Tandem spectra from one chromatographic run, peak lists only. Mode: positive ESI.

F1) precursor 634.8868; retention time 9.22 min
72.925/42
73.022/42
129.990/54
133.905/60
158.963/93
198.959/43
226.953/999
228.958/49
240.147/43
252.120/48
265.960/188
270.923/46
294.935/62
304.976/51
324.927/45
341.872/46
355.885/61
362.933/234
363.925/47
430.908/163
432.942/65
443.910/48
498.887/42
537.900/43
558.210/42
586.559/56
631.512/43
632.464/43

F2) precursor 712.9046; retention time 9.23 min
96.001/140
129.985/180
130.008/137
198.961/177
226.953/504
227.943/165
236.986/143
265.960/999
283.269/140
311.003/246
333.947/227
334.947/143
362.925/233
368.976/159
401.130/171
420.888/140
430.907/218
438.784/137
612.451/146
616.932/137
634.842/149
657.767/159
676.478/143
686.138/156
686.482/162
686.797/261
710.250/159
710.487/180

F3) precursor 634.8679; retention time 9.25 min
69.982/71
113.014/74
158.963/459
159.830/99
191.001/79
197.975/92
214.947/86
226.917/72
226.951/999
240.980/83
265.968/200
283.260/74
291.193/95
294.936/71
296.983/69
337.109/74
362.926/394
395.100/71
400.207/86
401.924/88
429.252/71
430.918/236
498.912/94
586.463/71
599.460/71
632.324/102
632.533/72
632.594/78

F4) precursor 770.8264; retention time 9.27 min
91.095/104
146.894/85
158.936/87
158.964/847
181.951/106
197.050/98
197.975/179
198.118/85
215.046/108
219.956/83
226.953/999
228.943/85
229.004/89
267.969/104
294.938/181
362.925/241
402.977/100
437.227/108
457.384/119
524.321/85
530.006/85
631.409/92
639.364/90
674.401/87
740.558/96
753.171/85
768.530/94
769.070/115

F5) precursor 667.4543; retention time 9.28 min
141.034/178
158.965/521
181.846/197
197.977/178
209.991/245
218.928/237
226.951/999
243.931/174
265.968/328
266.971/186
283.264/209
294.936/292
312.299/320
362.922/415
430.915/178
451.264/190
456.330/205
577.387/201
597.513/182
621.197/201
628.415/225
646.413/221
662.386/197
665.158/182
665.480/213
665.553/178
665.780/194
667.461/861

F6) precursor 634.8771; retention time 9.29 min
48.060/127
90.975/116
128.955/116
132.986/102
136.859/133
156.984/163
158.964/296
161.018/111
163.031/133
175.992/133
185.892/144
189.049/125
197.975/210
202.933/158
217.087/130
226.950/999
227.959/144
228.955/127
229.004/108
241.032/130
257.124/108
293.093/113
294.931/266
311.295/113
347.195/108
371.820/119
374.905/119
394.950/149

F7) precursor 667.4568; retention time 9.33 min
124.071/95
158.965/300
190.888/97
191.056/102
226.951/716
283.263/234
311.294/104
314.154/112
324.172/93
357.971/102
362.927/314
379.769/93
380.110/95
391.906/175
430.922/108
465.334/95
496.754/112
539.156/117
573.828/95
575.425/104
596.776/108
597.923/93
604.432/99
651.358/110
664.887/125
665.457/108
665.944/119
667.464/999

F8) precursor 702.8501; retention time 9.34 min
90.979/56
144.004/59
158.965/144
167.966/51
226.951/999
227.953/103
265.964/93
267.950/52
294.938/86
299.191/49
354.885/52
362.927/301
364.096/67
365.995/50
397.273/49
430.915/280
465.222/63
466.720/57
498.894/121
499.897/51
566.885/50
624.846/62
673.989/50
690.960/56
698.944/71
700.459/56
700.509/69
701.001/53

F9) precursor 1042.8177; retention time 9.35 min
129.987/191
150.012/213
226.951/999
236.985/209
257.057/191
265.969/500
294.939/323
336.934/184
362.930/867
374.990/169
406.955/165
421.913/213
430.915/588
447.899/165
452.279/224
464.828/217
469.925/169
489.582/187
498.903/474
566.895/521
634.862/562
640.215/202
702.863/433
770.852/264
771.847/169
851.804/213
979.258/176
1039.818/169

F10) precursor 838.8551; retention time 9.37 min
76.005/115
144.087/82
158.965/135
167.013/81
217.075/94
226.951/999
227.956/224
231.990/81
265.962/146
294.942/196
319.164/77
333.942/82
361.857/77
362.925/321
363.933/114
403.952/77
430.911/564
498.904/331
535.974/76
566.709/82
566.891/206
619.479/84
673.892/84
702.858/115
805.571/79
814.008/92
817.877/97
837.085/79

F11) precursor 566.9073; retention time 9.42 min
106.963/70
108.973/78
137.885/94
158.967/295
184.889/56
197.990/60
226.952/999
241.045/64
249.114/72
267.156/60
282.277/114
299.333/98
309.330/88
310.002/100
310.310/94
343.161/76
362.928/60
479.162/64
507.847/90
533.818/80
548.422/72
564.617/54
564.932/86
565.371/46

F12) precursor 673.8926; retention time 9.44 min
103.109/141
158.972/128
210.121/133
221.978/136
226.952/999
226.989/114
227.974/187
265.963/937
269.998/128
300.969/125
304.972/166
332.220/119
336.942/130
343.154/122
362.922/198
401.938/155
413.254/130
417.379/122
469.928/176
541.958/144
557.409/117
561.859/117
647.447/119
648.110/149
648.444/155
662.444/117
670.813/152
672.003/160

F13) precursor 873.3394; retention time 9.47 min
158.965/179
226.950/999
265.187/125
265.960/320
294.935/103
310.906/110
316.895/119
333.958/110
362.924/627
364.936/101
393.919/112
401.939/179
401.972/119
430.911/338
469.931/208
559.533/103
559.887/112
563.132/103
563.330/103
566.885/164
566.994/148
605.904/105
618.728/128
634.885/101
741.881/152
838.626/107
842.573/119
869.619/105

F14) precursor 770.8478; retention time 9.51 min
158.964/246
225.284/59
226.951/999
227.954/102
246.937/62
265.959/100
294.934/158
315.208/56
319.228/59
331.948/56
339.197/62
354.904/72
362.925/572
425.925/59
430.911/510
498.899/263
498.960/89
566.892/78
589.863/53
634.891/117
685.904/54
702.864/93
727.503/63
739.027/58
744.850/63
758.047/57
768.375/67
768.522/62

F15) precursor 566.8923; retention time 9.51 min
52.900/70
71.931/71
109.978/40
130.989/51
145.156/50
158.965/217
184.892/60
226.951/999
227.958/67
229.202/57
246.150/61
253.866/49
266.876/60
282.284/69
294.948/50
299.297/54
300.723/49
327.103/44
362.923/121
371.099/50
371.168/44
430.897/60
533.316/76
563.348/63
563.523/53
564.396/49

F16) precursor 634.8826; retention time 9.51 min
70.987/60
78.021/69
78.935/76
90.977/86
136.938/74
140.956/85
144.938/62
158.921/69
158.964/683
159.963/66
160.965/69
175.035/71
185.002/78
189.057/93
197.064/98
218.916/83
226.951/999
227.956/74
289.908/76
299.927/64
304.237/62
327.233/71
362.923/145
365.140/78
425.855/60
430.912/64
462.284/71
631.449/76

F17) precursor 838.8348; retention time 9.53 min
48.951/51
90.977/61
117.058/52
158.966/403
198.202/49
219.953/50
226.911/58
226.952/999
227.954/81
229.947/53
265.956/82
270.976/60
294.939/75
336.967/53
362.927/233
364.179/53
430.913/253
430.968/50
465.205/49
474.948/49
498.893/82
566.884/54
566.927/52
571.415/55
592.919/49
726.126/67
825.629/70
837.172/60

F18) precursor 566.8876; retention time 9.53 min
63.892/117
85.922/103
90.974/66
92.976/110
129.858/89
144.941/123
158.965/786
159.965/103
162.942/142
166.928/135
175.057/73
184.881/94
187.088/103
226.951/999
227.953/75
228.952/110
262.870/110
281.725/89
282.280/105
294.931/73
301.227/91
310.317/121
318.213/78
362.920/85
371.164/85
507.327/94
564.907/98
565.262/80

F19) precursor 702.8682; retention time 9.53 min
90.977/137
103.004/55
142.051/61
158.965/475
160.968/58
214.193/58
219.063/53
226.953/999
227.958/77
253.885/55
263.715/49
272.907/65
294.953/108
295.064/59
295.925/54
299.201/50
323.918/55
361.229/56
362.926/257
363.928/79
365.132/61
430.915/85
449.238/50
498.914/55
521.843/54
546.824/56
670.441/64
699.501/52

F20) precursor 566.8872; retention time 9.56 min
66.922/89
90.979/85
135.007/108
154.975/97
158.965/940
159.968/91
222.930/75
223.096/79
226.952/999
227.070/69
227.951/104
231.052/71
270.933/77
282.240/83
283.285/95
294.941/81
296.996/73
298.915/87
300.307/89
309.082/89
309.338/102
310.316/128
332.858/69
344.865/73
345.127/75
436.983/85
497.354/79
531.284/85

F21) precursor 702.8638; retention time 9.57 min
83.047/58
90.980/53
146.998/46
156.180/45
158.963/832
159.974/58
165.005/62
180.810/47
181.112/47
226.953/999
227.004/70
227.953/88
228.957/74
244.102/46
250.950/46
285.890/52
307.870/50
329.381/50
354.893/51
362.928/204
366.947/58
387.246/50
428.910/47
430.913/111
434.890/51
641.041/46
697.463/46
700.349/46

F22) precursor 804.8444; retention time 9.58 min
129.986/140
158.964/264
200.955/92
226.952/999
227.951/108
233.063/90
244.021/94
256.997/119
265.965/220
299.191/83
306.901/101
362.926/484
363.934/128
430.912/598
430.961/94
430.992/89
469.922/131
498.898/215
498.930/154
502.885/153
537.891/151
566.894/240
573.146/99
587.557/94
634.872/252
702.859/195
703.858/98
770.861/115

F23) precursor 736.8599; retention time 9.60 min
131.833/57
158.965/184
159.973/50
216.924/61
226.951/999
228.949/53
265.964/151
294.940/110
294.989/52
362.925/410
363.937/51
395.227/52
401.938/112
430.915/428
431.918/99
432.916/62
454.069/50
469.917/63
498.902/134
499.066/55
499.898/71
566.878/124
566.911/116
569.894/49
626.010/51
634.864/102
702.853/109
703.871/69

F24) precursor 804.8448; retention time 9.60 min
45.033/74
127.023/71
148.051/68
158.964/268
218.919/148
226.952/999
258.299/83
263.118/75
265.961/118
294.939/272
298.974/74
310.310/72
357.888/70
362.926/404
369.691/71
401.935/83
422.873/99
430.913/424
447.901/68
469.938/134
498.892/164
566.891/158
634.884/292
635.870/101
667.150/72
702.865/115
719.865/71
770.848/216

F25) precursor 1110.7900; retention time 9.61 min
145.977/114
158.962/280
189.194/118
226.952/999
294.942/116
362.924/534
430.912/987
431.917/122
491.701/108
498.902/266
504.549/118
566.886/795
634.869/324
634.926/120
635.873/127
702.862/631
770.850/253
838.838/422
839.845/120
906.825/237
974.818/208
975.335/123
1008.806/118
1042.857/135
1072.044/102
1076.874/125
1077.299/139
1110.798/108

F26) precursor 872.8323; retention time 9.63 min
62.006/58
119.998/52
149.949/43
158.966/160
182.851/42
217.090/46
226.951/999
227.954/58
265.957/44
290.729/48
294.944/104
346.314/45
362.928/399
363.935/51
430.915/380
431.930/83
451.936/48
469.927/75
498.902/228
566.888/187
634.881/262
654.432/43
702.861/170
770.843/150
771.834/54
802.313/62
803.389/44
838.839/66

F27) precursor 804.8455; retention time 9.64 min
109.961/54
119.968/44
146.047/41
158.963/250
226.952/999
226.987/70
262.712/45
265.968/52
323.889/47
341.167/53
362.928/388
362.980/44
363.928/45
423.908/44
430.914/649
431.913/113
448.716/45
459.202/42
469.925/46
498.900/225
500.908/47
505.188/42
566.887/168
567.897/54
605.911/53
634.872/141
702.857/113
770.847/163

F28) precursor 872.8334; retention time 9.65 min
117.996/81
158.964/279
226.952/999
227.953/67
294.941/220
307.273/72
333.951/63
357.843/78
362.833/61
362.924/504
363.936/114
364.927/97
364.955/75
418.448/75
430.915/740
432.919/90
469.925/98
470.917/61
484.251/62
498.899/266
561.857/77
566.888/243
567.894/67
634.875/204
702.866/102
770.845/174
771.861/86
838.823/249

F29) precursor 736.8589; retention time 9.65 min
90.897/56
90.980/63
148.865/55
158.964/438
160.971/58
220.068/52
226.812/58
226.950/999
227.958/164
265.966/52
294.936/228
298.978/51
362.682/66
362.923/431
377.204/51
425.896/54
427.182/56
430.911/424
498.901/182
517.966/65
566.885/233
567.943/55
570.337/61
634.883/90
691.755/59
694.189/70
702.862/224
703.874/78

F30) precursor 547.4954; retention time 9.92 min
115.961/999
133.974/136
156.999/161
164.941/144
259.903/164
287.911/155
309.165/147
365.132/194
385.268/139
385.463/166
430.447/139
441.488/169
449.449/136
453.947/244
469.508/155
470.987/275
471.993/164
475.001/155
478.740/139
508.975/161
509.982/252
510.018/172
517.983/169
518.043/172
525.988/166
526.987/308
527.990/200
537.112/139

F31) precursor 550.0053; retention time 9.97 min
95.037/239
115.959/999
133.970/277
166.942/389
289.793/277
342.844/225
375.988/305
382.848/220
390.143/249
402.406/239
416.976/225
438.897/272
458.861/263
461.993/244
463.007/225
470.219/220
472.045/239
477.757/235
489.732/249
504.741/300
507.246/258
508.977/366
509.476/230
510.993/225
518.971/225
525.980/253
527.000/581
527.167/263

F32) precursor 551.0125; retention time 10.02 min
90.056/495
115.959/850
122.952/439
133.976/448
166.942/467
238.065/448
310.776/523
329.186/523
431.483/448
437.278/439
442.478/532
452.971/560
453.946/579
461.955/467
470.992/495
471.492/523
480.996/551
508.978/700
509.978/504
510.975/868
517.978/738
518.987/458
525.958/467
526.997/999
527.491/738
528.007/775
529.010/625
545.954/476

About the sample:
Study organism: Homo sapiens
Acquired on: maXis
Preparation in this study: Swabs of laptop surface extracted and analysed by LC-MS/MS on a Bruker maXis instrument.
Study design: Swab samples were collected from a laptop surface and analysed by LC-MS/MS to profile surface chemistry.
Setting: laptop surface
Material: laptop surface swab
Project: laptop v3
